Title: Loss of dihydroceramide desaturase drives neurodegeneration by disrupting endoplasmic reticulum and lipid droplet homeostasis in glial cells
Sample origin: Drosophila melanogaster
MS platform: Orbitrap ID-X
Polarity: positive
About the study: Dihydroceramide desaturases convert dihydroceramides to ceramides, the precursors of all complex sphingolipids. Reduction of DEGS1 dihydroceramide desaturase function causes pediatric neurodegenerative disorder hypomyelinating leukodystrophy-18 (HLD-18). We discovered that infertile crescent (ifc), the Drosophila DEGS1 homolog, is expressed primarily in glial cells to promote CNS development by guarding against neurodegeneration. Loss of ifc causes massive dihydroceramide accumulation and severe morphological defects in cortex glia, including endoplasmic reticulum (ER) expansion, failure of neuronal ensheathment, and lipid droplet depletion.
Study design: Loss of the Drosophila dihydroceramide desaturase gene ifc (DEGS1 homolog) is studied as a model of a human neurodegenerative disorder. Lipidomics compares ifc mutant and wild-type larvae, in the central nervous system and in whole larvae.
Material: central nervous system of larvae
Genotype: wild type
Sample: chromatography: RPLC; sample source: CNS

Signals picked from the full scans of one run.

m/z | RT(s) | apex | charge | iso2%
220.935 | 1048 | 1.5e5 | - | -
614.484 | 1048 | 1.3e5 | 1 | -
636.556 | 1048 | 8.0e4 | 1 | -
327.895 | 1048 | 6.2e4 | - | -
698.458 | 1048 | 4.3e4 | 1 | -
440.863 | 1048 | 4.2e4 | - | -
591.498 | 1048 | 2.7e4 | - | -
811.426 | 1048 | 2.5e4 | 1 | -
573.488 | 1048 | 3.6e4 | - | -
746.606 | 1049 | 6.9e4 | 1 | -
264.899 | 1049 | 5.1e4 | - | -
620.525 | 1050 | 1.8e5 | 1 | -
661.551 | 1050 | 3.4e4 | 1 | -
647.536 | 1050 | 3.3e4 | 1 | -
640.542 | 1050 | 2.9e4 | - | -
521.327 | 1050 | 2.9e4 | - | -
224.907 | 1050 | 2.8e4 | - | -
625.480 | 1050 | 1.6e5 | 1 | 9
648.556 | 1050 | 1.4e5 | 1 | -
690.603 | 1051 | 8.1e4 | 1 | -
691.487 | 1051 | 2.7e4 | 1 | -
305.912 | 1051 | 3.7e4 | - | -
776.518 | 1052 | 3.1e4 | 1 | -
754.536 | 1053 | 7.5e4 | 1 | -
321.878 | 1053 | 2.7e4 | - | -
1029.296 | 1053 | 1.4e5 | 1 | 18
1026.325 | 1053 | 5.0e4 | - | -
462.845 | 1053 | 3.1e4 | - | -
1031.317 | 1053 | 2.4e4 | - | -
1028.322 | 1054 | 7.3e4 | 1 | 47
418.881 | 1054 | 5.5e4 | - | -
1003.243 | 1054 | 4.2e4 | 1 | 73
867.265 | 1055 | 5.0e4 | 1 | -
524.910 | 1055 | 3.8e4 | 2 | -
626.527 | 1055 | 3.2e4 | - | -
1019.217 | 1055 | 2.6e4 | - | -
1021.217 | 1055 | 2.5e4 | 1 | -
864.266 | 1055 | 1.4e5 | 1 | 56
905.293 | 1055 | 3.3e4 | 1 | 71
239.225 | 1055 | 3.1e4 | - | -
891.277 | 1055 | 1.2e5 | 1 | -
1048.813 | 1055 | 4.5e4 | 1 | -
894.276 | 1055 | 3.3e4 | 1 | -
389.865 | 1056 | 2.5e4 | - | -
449.327 | 1056 | 3.2e4 | - | -
349.877 | 1057 | 2.5e4 | - | -
716.578 | 1057 | 3.1e4 | - | -
610.625 | 1057 | 1.3e5 | - | -
288.922 | 1057 | 5.4e4 | - | -
450.431 | 1057 | 5.0e4 | 1 | -
304.888 | 1057 | 3.1e4 | - | -
541.538 | 1058 | 3.3e4 | - | -
522.597 | 1058 | 2.8e4 | - | -
684.614 | 1058 | 5.8e4 | 1 | -
656.582 | 1058 | 4.2e4 | 1 | -
412.872 | 1058 | 2.6e4 | - | -
792.551 | 1058 | 2.6e4 | - | -
678.543 | 1059 | 6.0e4 | 1 | -
282.279 | 1059 | 3.3e4 | - | -
591.498 | 1059 | 2.8e4 | 1 | -
559.517 | 1059 | 1.6e5 | 1 | 10
595.588 | 1059 | 1.1e5 | 1 | -
636.556 | 1059 | 4.0e4 | 1 | -
629.454 | 1059 | 3.2e4 | 1 | -
571.429 | 1059 | 3.0e4 | - | -
613.480 | 1059 | 1.2e5 | - | -
763.604 | 1059 | 1.1e5 | 1 | -
581.573 | 1059 | 7.8e4 | - | -
702.542 | 1059 | 5.9e4 | 1 | -
208.181 | 1060 | 4.4e4 | - | -
698.458 | 1060 | 2.6e4 | - | -
611.628 | 1060 | 5.4e4 | 1 | -
282.905 | 1060 | 3.4e4 | - | -
772.621 | 1062 | 1.0e5 | - | -
510.436 | 1063 | 3.8e4 | - | -
710.593 | 1063 | 7.8e4 | - | -
738.624 | 1063 | 5.8e4 | 1 | -
603.521 | 1063 | 3.4e4 | - | -
217.105 | 1063 | 3.4e4 | - | -
616.533 | 1064 | 3.3e4 | - | -
716.552 | 1064 | 2.5e4 | - | -
602.518 | 1064 | 9.4e4 | - | -
773.624 | 1064 | 4.4e4 | - | -
537.881 | 1064 | 2.7e4 | - | -
226.191 | 1064 | 2.7e4 | - | -
219.019 | 1064 | 2.5e4 | - | -
515.413 | 1065 | 1.7e5 | 1 | -
711.596 | 1065 | 3.6e4 | - | -
691.487 | 1065 | 2.6e4 | - | -
553.369 | 1066 | 3.0e4 | - | -
810.598 | 1067 | 1.4e5 | - | -
895.576 | 1067 | 3.2e4 | 1 | -
656.473 | 1068 | 2.9e4 | - | -
811.602 | 1068 | 6.5e4 | - | -
946.468 | 1068 | 5.9e4 | - | -
617.514 | 1068 | 3.8e4 | - | -
639.496 | 1068 | 1.6e5 | 1 | 13
827.484 | 1068 | 4.3e4 | - | -
940.452 | 1068 | 2.5e4 | - | -
655.470 | 1069 | 5.9e4 | - | -
764.497 | 1069 | 3.4e4 | - | -
806.481 | 1069 | 2.7e4 | - | -
791.664 | 1069 | 1.4e5 | 1 | -
563.540 | 1069 | 1.2e5 | 1 | 9
662.572 | 1069 | 1.2e5 | 1 | -
805.679 | 1069 | 1.2e5 | 1 | 14
924.486 | 1069 | 5.7e4 | 1 | -
816.510 | 1069 | 4.8e4 | 1 | -
918.476 | 1069 | 4.5e4 | 1 | -
811.518 | 1069 | 4.3e4 | 1 | -
1408.110 | 1069 | 4.2e4 | 1 | 48
578.660 | 1069 | 3.7e4 | 1 | -
880.523 | 1069 | 3.0e4 | - | -
811.497 | 1069 | 2.6e4 | - | -
833.501 | 1069 | 1.4e5 | 1 | 13
902.504 | 1069 | 6.9e4 | 1 | -
742.514 | 1069 | 4.8e4 | 1 | -
788.512 | 1070 | 5.8e4 | 1 | -
947.472 | 1070 | 2.6e4 | - | -
810.493 | 1070 | 5.3e4 | - | -
968.451 | 1071 | 3.0e4 | - | -
578.514 | 1072 | 6.0e4 | 1 | -
840.573 | 1072 | 4.6e4 | - | -
555.438 | 1072 | 2.8e4 | - | -
550.483 | 1072 | 3.7e4 | 1 | -
573.900 | 1073 | 2.5e4 | - | -
225.207 | 1073 | 1.6e5 | - | -
751.544 | 1074 | 2.9e4 | - | -
729.562 | 1074 | 1.0e5 | - | -
253.239 | 1075 | 9.2e4 | 1 | -
921.561 | 1075 | 2.6e4 | - | -
750.541 | 1075 | 3.1e4 | - | -
586.517 | 1076 | 5.1e4 | 1 | -
422.384 | 1076 | 3.9e4 | - | -
774.253 | 1077 | 1.8e5 | 1 | 47
742.536 | 1077 | 1.2e5 | 1 | -
802.285 | 1077 | 3.5e4 | 1 | 62
849.495 | 1077 | 2.5e4 | - | -
764.518 | 1077 | 4.7e4 | 1 | -
801.264 | 1078 | 1.1e5 | 1 | 51
944.491 | 1081 | 5.0e4 | 1 | -
766.553 | 1081 | 4.6e4 | - | -
994.466 | 1081 | 3.7e4 | - | -
973.487 | 1081 | 2.9e4 | - | -
529.327 | 1081 | 2.5e4 | - | -
859.516 | 1081 | 1.7e5 | 1 | 15
928.520 | 1081 | 9.5e4 | 1 | -
481.889 | 1081 | 4.1e4 | - | -
966.468 | 1081 | 3.6e4 | 1 | -
904.496 | 1081 | 2.9e4 | 1 | -
814.527 | 1082 | 8.7e4 | 1 | -
768.531 | 1082 | 7.0e4 | 1 | -
604.530 | 1082 | 6.3e4 | 1 | -
842.526 | 1082 | 6.1e4 | 1 | -
837.534 | 1082 | 5.5e4 | 1 | -
837.512 | 1082 | 3.8e4 | - | -
562.402 | 1082 | 3.0e4 | - | -
780.569 | 1082 | 3.0e4 | - | -
826.480 | 1082 | 3.0e4 | - | -
576.499 | 1082 | 2.9e4 | - | -
910.513 | 1082 | 2.5e4 | - | -
950.502 | 1082 | 7.4e4 | 1 | -
972.483 | 1082 | 6.5e4 | - | -
1482.122 | 1082 | 5.6e4 | 1 | 58
917.474 | 1082 | 3.0e4 | 1 | -
516.332 | 1082 | 2.5e4 | - | -
1460.140 | 1082 | 1.4e5 | 1 | 44
906.538 | 1082 | 4.3e4 | 1 | -
724.507 | 1082 | 3.0e4 | - | -
798.550 | 1082 | 2.7e4 | - | -
854.503 | 1082 | 2.6e4 | - | -
459.249 | 1082 | 2.5e4 | - | -
568.566 | 1083 | 1.5e5 | 1 | -
502.316 | 1083 | 8.4e4 | - | -
790.512 | 1083 | 6.4e4 | 1 | -
767.557 | 1083 | 2.8e4 | - | -
637.468 | 1083 | 2.6e4 | - | -
836.508 | 1083 | 7.5e4 | - | -
746.601 | 1083 | 7.1e4 | - | -
432.388 | 1083 | 3.6e4 | - | -
501.409 | 1083 | 3.0e4 | - | -
302.305 | 1083 | 2.9e4 | - | -
803.663 | 1083 | 2.8e4 | - | -
688.521 | 1083 | 2.5e4 | - | -
819.686 | 1084 | 4.5e4 | - | -
430.364 | 1084 | 4.4e4 | - | -
921.490 | 1084 | 3.5e4 | - | -
587.366 | 1084 | 3.2e4 | - | -
689.612 | 1084 | 2.6e4 | - | -
665.533 | 1084 | 4.0e4 | - | -
790.606 | 1084 | 4.0e4 | - | -
572.395 | 1084 | 6.1e4 | 1 | -
861.705 | 1084 | 2.7e4 | - | -
444.379 | 1084 | 2.5e4 | - | -
1498.116 | 1085 | 1.2e5 | 1 | -
847.512 | 1085 | 8.7e4 | - | -
807.510 | 1085 | 3.9e4 | - | -
290.269 | 1085 | 3.2e4 | - | -
792.539 | 1085 | 9.8e4 | 1 | -
858.520 | 1085 | 9.4e4 | - | -
922.533 | 1085 | 9.3e4 | - | -
945.518 | 1085 | 5.5e4 | - | -
920.491 | 1085 | 5.2e4 | - | -
688.609 | 1085 | 4.5e4 | - | -
989.481 | 1085 | 3.2e4 | - | -
870.498 | 1085 | 3.1e4 | - | -
926.508 | 1085 | 3.0e4 | - | -
814.633 | 1085 | 3.0e4 | 1 | -
997.607 | 1085 | 2.6e4 | - | -
490.338 | 1085 | 3.5e4 | - | -
512.504 | 1085 | 3.4e4 | - | -
842.474 | 1085 | 2.7e4 | 1 | -
716.552 | 1085 | 2.6e4 | - | -
1004.446 | 1085 | 2.5e4 | - | -
460.269 | 1086 | 1.4e5 | - | -
852.503 | 1086 | 1.2e5 | 1 | -
513.843 | 1086 | 7.4e4 | - | -
576.466 | 1086 | 3.8e4 | - | -
804.623 | 1086 | 3.0e4 | - | -
961.490 | 1086 | 2.5e4 | - | -
784.525 | 1086 | 1.5e5 | 1 | 14
966.496 | 1086 | 9.0e4 | 1 | 16
988.478 | 1086 | 7.9e4 | - | -
747.604 | 1086 | 6.2e4 | - | -
820.496 | 1086 | 4.6e4 | 1 | -
982.462 | 1086 | 3.5e4 | - | -
513.322 | 1086 | 3.2e4 | - | -
943.498 | 1086 | 3.2e4 | - | -
849.495 | 1086 | 3.1e4 | - | -
546.400 | 1086 | 2.5e4 | - | -
703.508 | 1086 | 2.5e4 | - | -
853.529 | 1087 | 1.3e5 | 1 | -
944.515 | 1087 | 1.1e5 | - | -
666.567 | 1087 | 1.1e5 | 1 | -
771.560 | 1087 | 7.7e4 | - | -
694.598 | 1087 | 7.7e4 | 1 | -
806.507 | 1087 | 7.4e4 | - | -
869.494 | 1087 | 7.3e4 | - | -
739.572 | 1087 | 7.2e4 | 1 | -
923.536 | 1087 | 4.9e4 | - | -
819.658 | 1087 | 4.8e4 | 1 | -
531.351 | 1087 | 4.8e4 | - | -
954.471 | 1087 | 3.0e4 | - | -
736.645 | 1087 | 3.4e4 | 1 | -
652.411 | 1087 | 2.6e4 | - | -
960.486 | 1088 | 4.7e4 | - | -
933.469 | 1088 | 2.8e4 | 1 | -
877.516 | 1088 | 2.8e4 | - | -
499.314 | 1088 | 2.6e4 | - | -
848.492 | 1088 | 5.1e4 | - | -
937.480 | 1088 | 4.2e4 | - | -
1010.461 | 1088 | 4.1e4 | 1 | -
891.485 | 1088 | 3.0e4 | 1 | -
888.506 | 1088 | 2.7e4 | - | -
543.342 | 1089 | 5.4e4 | - | -
761.554 | 1089 | 2.4e4 | - | -
772.585 | 1090 | 1.1e5 | 1 | -
612.556 | 1090 | 4.4e4 | 1 | -
473.265 | 1090 | 4.3e4 | - | -
585.528 | 1091 | 3.6e4 | - | -
589.480 | 1092 | 1.1e5 | 1 | -
220.935 | 1093 | 1.1e5 | - | -
674.458 | 1093 | 4.0e4 | 1 | -
584.525 | 1094 | 8.0e4 | - | -
379.014 | 1094 | 6.7e4 | - | -
531.853 | 1094 | 3.0e4 | - | -
652.671 | 1094 | 2.8e4 | - | -
551.551 | 1094 | 2.7e4 | - | -
242.917 | 1096 | 9.1e4 | - | -
513.322 | 1096 | 2.6e4 | - | -
1040.630 | 1096 | 2.9e4 | - | -
380.337 | 1096 | 2.6e4 | - | -
609.593 | 1097 | 4.3e4 | - | -
264.899 | 1097 | 3.8e4 | - | -
521.327 | 1097 | 2.5e4 | - | -
773.538 | 1097 | 1.6e5 | - | -
418.881 | 1097 | 3.0e4 | - | -
780.569 | 1097 | 1.5e5 | - | -
471.842 | 1097 | 2.8e4 | - | -
440.863 | 1097 | 2.6e4 | - | -
537.881 | 1097 | 2.5e4 | - | -
587.868 | 1098 | 2.9e4 | - | -
1348.884 | 1099 | 6.4e4 | 1 | -
915.684 | 1099 | 4.6e4 | 1 | -
709.544 | 1099 | 4.1e4 | - | -
493.855 | 1099 | 2.8e4 | - | -
349.183 | 1099 | 2.5e4 | - | -
887.654 | 1099 | 1.6e5 | 1 | -
794.584 | 1099 | 7.7e4 | - | -
807.616 | 1099 | 1.8e5 | - | -
1342.925 | 1099 | 1.6e5 | 1 | 58
1373.966 | 1099 | 1.5e5 | 1 | -
801.569 | 1099 | 9.1e4 | 1 | -
694.496 | 1099 | 8.2e4 | 1 | -
777.569 | 1099 | 6.7e4 | - | -
805.600 | 1099 | 3.7e4 | 1 | -
571.429 | 1099 | 3.4e4 | - | -
305.157 | 1099 | 3.2e4 | - | -
609.379 | 1099 | 3.0e4 | - | -
809.622 | 1099 | 2.9e4 | - | -
401.288 | 1099 | 2.6e4 | - | -
879.549 | 1099 | 2.6e4 | - | -
513.322 | 1099 | 2.4e4 | - | -
774.541 | 1100 | 1.1e5 | 1 | -
720.511 | 1100 | 8.2e4 | - | -
607.391 | 1100 | 7.8e4 | 1 | -
781.572 | 1100 | 7.3e4 | - | -
1347.881 | 1100 | 6.9e4 | - | -
793.608 | 1100 | 6.1e4 | - | -
1369.937 | 1100 | 4.9e4 | - | -
1277.941 | 1100 | 4.8e4 | 1 | -
1384.956 | 1100 | 4.5e4 | - | -
953.581 | 1100 | 3.3e4 | - | -
549.416 | 1100 | 3.1e4 | - | -
722.528 | 1100 | 1.5e5 | 1 | -
379.014 | 1100 | 6.5e4 | - | -
481.889 | 1100 | 5.9e4 | - | -
735.522 | 1100 | 3.7e4 | - | -
709.562 | 1100 | 2.8e4 | - | -
339.289 | 1100 | 2.6e4 | - | -
751.593 | 1100 | 9.1e4 | - | -
808.619 | 1101 | 8.8e4 | - | -
770.413 | 1101 | 6.6e4 | 1 | -
718.574 | 1101 | 5.4e4 | 1 | -
795.588 | 1101 | 4.9e4 | - | -
794.566 | 1101 | 4.3e4 | 1 | -
813.441 | 1101 | 2.8e4 | - | -
491.309 | 1101 | 2.8e4 | - | -
702.413 | 1101 | 1.0e5 | - | -
792.605 | 1101 | 9.8e4 | - | -
531.408 | 1101 | 5.1e4 | - | -
1431.032 | 1101 | 4.9e4 | - | -
1383.951 | 1101 | 3.8e4 | - | -
625.432 | 1101 | 3.7e4 | - | -
816.640 | 1101 | 3.1e4 | - | -
889.660 | 1102 | 4.4e4 | - | -
747.407 | 1102 | 2.5e4 | - | -
1114.334 | 1102 | 1.7e5 | - | -
724.515 | 1102 | 3.6e4 | - | -
725.521 | 1102 | 3.5e4 | - | -
1118.330 | 1102 | 3.3e4 | - | -
816.549 | 1102 | 2.5e4 | - | -
1103.341 | 1103 | 3.0e4 | 1 | -
718.538 | 1103 | 2.5e4 | - | -
513.843 | 1103 | 5.8e4 | - | -
1077.263 | 1103 | 3.0e4 | - | -
515.868 | 1103 | 2.8e4 | - | -
1115.333 | 1103 | 1.5e5 | 1 | 42
1113.333 | 1103 | 1.4e5 | - | -
1078.303 | 1103 | 4.9e4 | - | -
1084.822 | 1103 | 3.5e4 | 1 | -
701.477 | 1103 | 2.6e4 | - | -
1056.792 | 1104 | 3.6e4 | 1 | -
843.695 | 1104 | 3.5e4 | 1 | -
615.571 | 1104 | 2.7e4 | - | -
782.573 | 1104 | 2.6e4 | - | -
800.554 | 1104 | 1.5e5 | 1 | -
575.503 | 1104 | 3.7e4 | - | -
313.274 | 1104 | 3.4e4 | - | -
565.855 | 1104 | 2.9e4 | - | -
885.531 | 1105 | 5.8e4 | 1 | -
857.710 | 1105 | 4.8e4 | - | -
638.215 | 1105 | 4.3e4 | 1 | -
954.536 | 1105 | 3.1e4 | - | -
638.572 | 1105 | 4.4e4 | 1 | -
761.587 | 1105 | 2.6e4 | - | -
631.470 | 1106 | 6.4e4 | 1 | -
700.473 | 1106 | 5.8e4 | - | -
611.608 | 1107 | 6.4e4 | 1 | -
673.455 | 1107 | 2.8e4 | - | -
612.593 | 1107 | 2.7e4 | - | -
624.604 | 1107 | 5.4e4 | 1 | -
639.640 | 1107 | 2.8e4 | - | -
530.530 | 1107 | 2.5e4 | - | -
667.671 | 1108 | 1.5e5 | 1 | -
610.588 | 1108 | 1.0e5 | 1 | -
604.507 | 1108 | 2.5e4 | - | -
938.285 | 1108 | 1.2e5 | 1 | 75
979.312 | 1108 | 4.1e4 | 1 | 82
282.905 | 1109 | 3.7e4 | - | -
965.296 | 1110 | 1.1e5 | 1 | 69
327.895 | 1110 | 5.0e4 | - | -
774.637 | 1112 | 2.7e4 | 1 | -
664.587 | 1113 | 9.7e4 | 1 | -
627.496 | 1113 | 5.7e4 | - | -
650.572 | 1113 | 4.7e4 | 1 | -
709.499 | 1113 | 3.8e4 | 1 | -
339.289 | 1113 | 2.8e4 | - | -
657.486 | 1113 | 6.8e4 | 1 | -
726.489 | 1113 | 6.7e4 | 1 | -
628.499 | 1113 | 5.8e4 | - | -
622.541 | 1113 | 5.6e4 | 1 | -
699.470 | 1113 | 3.8e4 | - | -
703.482 | 1113 | 3.0e4 | - | -
692.619 | 1113 | 2.8e4 | 1 | -
471.842 | 1113 | 2.7e4 | - | -
601.519 | 1113 | 4.1e4 | 1 | -
513.322 | 1114 | 2.5e4 | - | -
379.014 | 1117 | 4.7e4 | - | -
513.843 | 1119 | 6.1e4 | - | -
